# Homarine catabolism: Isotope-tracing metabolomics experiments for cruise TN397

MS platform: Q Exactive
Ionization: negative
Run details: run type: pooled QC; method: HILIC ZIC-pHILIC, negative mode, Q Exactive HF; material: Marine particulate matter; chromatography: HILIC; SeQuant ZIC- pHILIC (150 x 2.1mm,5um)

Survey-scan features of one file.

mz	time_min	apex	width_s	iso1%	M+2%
61.036	18.25	1.4e5	18	-	-
188.057	18.25	1.2e5	31	-	-
213.089	18.25	8.4e4	7	-	-
200.094	18.25	8.2e4	47	-	-
94.040	18.25	7.6e4	36	-	-
232.084	18.25	6.6e4	15	-	-
180.077	18.25	6.0e4	55	-	-
93.000	18.25	5.4e4	6	-	-
110.037	18.25	5.3e4	8	-	-
134.035	18.27	6.5e5	69	-	-
95.024	18.27	6.1e5	25	-	-
133.051	18.27	5.5e5	220	8	-
124.051	18.27	4.7e5	13	-	-
147.067	18.27	3.4e5	47	-	-
138.066	18.27	3.0e5	35	-	-
108.056	18.27	1.7e5	42	-	-
134.071	18.27	1.7e5	40	-	-
119.060	18.27	1.3e5	11	-	-
149.035	18.27	6.8e4	48	-	-
149.962	18.27	5.9e4	28	-	-
211.073	18.27	5.4e4	29	-	-
118.040	18.28	5.6e5	13	-	-
61.001	18.28	4.1e5	6	-	-
191.093	18.28	1.1e5	6	-	-
95.060	18.28	1.1e5	29	-	-
174.078	18.28	9.7e4	32	-	-
176.082	18.28	6.3e4	45	-	-
182.046	18.28	6.0e4	28	-	-
146.046	18.28	5.8e4	22	-	-
171.138	18.28	5.2e4	41	-	-
107.037	18.30	1.1e5	9	-	-
225.089	18.30	8.4e4	66	-	-
155.045	18.30	6.6e4	36	-	-
93.019	18.30	6.5e4	36	-	-
85.003	18.30	6.5e4	66	-	-
137.071	18.30	5.9e4	42	-	-
123.067	18.30	5.8e4	22	-	-
109.941	18.30	5.2e4	16	-	-
73.028	18.31	2.7e5	482	-	-
61.027	18.31	1.0e5	13	-	-
61.222	18.31	6.8e4	7	-	-
61.001	18.33	5.5e5	94	-	-
112.014	18.33	8.1e4	17	-	-
119.048	18.33	6.2e4	8	-	-
122.024	18.35	6.4e4	30	-	-
121.051	18.36	5.8e5	72	-	-
96.008	18.36	1.6e5	68	-	-
162.078	18.36	1.0e5	21	-	-
116.034	18.36	8.0e4	56	-	-
230.105	18.36	6.6e4	53	-	-
136.014	18.36	6.1e4	18	-	-
167.057	18.36	6.0e4	8	-	-
119.043	18.36	5.5e4	17	-	-
83.032	18.36	5.1e4	18	-	-
123.055	18.38	5.1e5	146	-	-
61.017	18.38	4.8e5	8	-	-
117.020	18.38	1.5e5	13	-	-
196.062	18.38	9.1e4	26	-	-
146.071	18.39	1.9e5	71	-	-
96.019	18.39	7.0e4	46	-	-
170.047	18.39	6.2e4	51	-	-
108.032	18.39	5.9e4	27	-	-
144.019	18.39	4.9e4	21	-	-
119.024	18.41	2.4e5	66	-	-
190.073	18.41	1.5e5	28	-	-
161.082	18.41	1.2e5	35	-	-
177.041	18.41	7.1e4	31	-	-
213.089	18.41	6.9e4	8	-	-
68.024	18.41	6.5e4	13	-	-
121.059	18.41	6.4e4	34	-	-
226.073	18.41	6.2e4	16	-	-
157.051	18.42	4.3e5	167	10	-
171.067	18.42	3.9e5	231	-	-
153.030	18.42	6.7e4	20	-	-
123.038	18.42	6.2e4	35	-	-
172.051	18.42	5.8e4	29	-	-
88.987	18.42	5.7e4	35	-	-
61.043	18.42	5.6e4	6	-	-
255.100	18.42	4.9e4	17	-	-
164.939	18.42	4.8e4	19	-	-
91.021	18.44	2.7e5	355	-	-
90.009	18.45	6.1e5	29	-	-
108.056	18.45	1.5e5	10	-	-
79.029	18.45	1.3e5	46	-	-
169.051	18.45	7.5e4	58	-	-
109.003	18.45	5.4e4	13	-	-
95.024	18.47	6.5e5	30	-	-
89.013	18.47	2.6e5	80	-	-
172.062	18.47	2.0e5	64	-	-
173.083	18.47	1.7e5	44	-	-
160.062	18.47	1.4e5	15	-	-
184.062	18.47	1.2e5	16	-	-
61.002	18.47	1.1e5	6	-	-
119.035	18.47	7.9e4	21	-	-
92.013	18.47	6.1e4	23	-	-
109.051	18.50	5.3e4	9	-	-
214.081	18.52	9.2e4	31	-	-
112.003	18.53	5.1e4	8	-	-
61.017	18.55	5.5e5	5	-	-
117.020	18.55	9.7e4	7	-	-
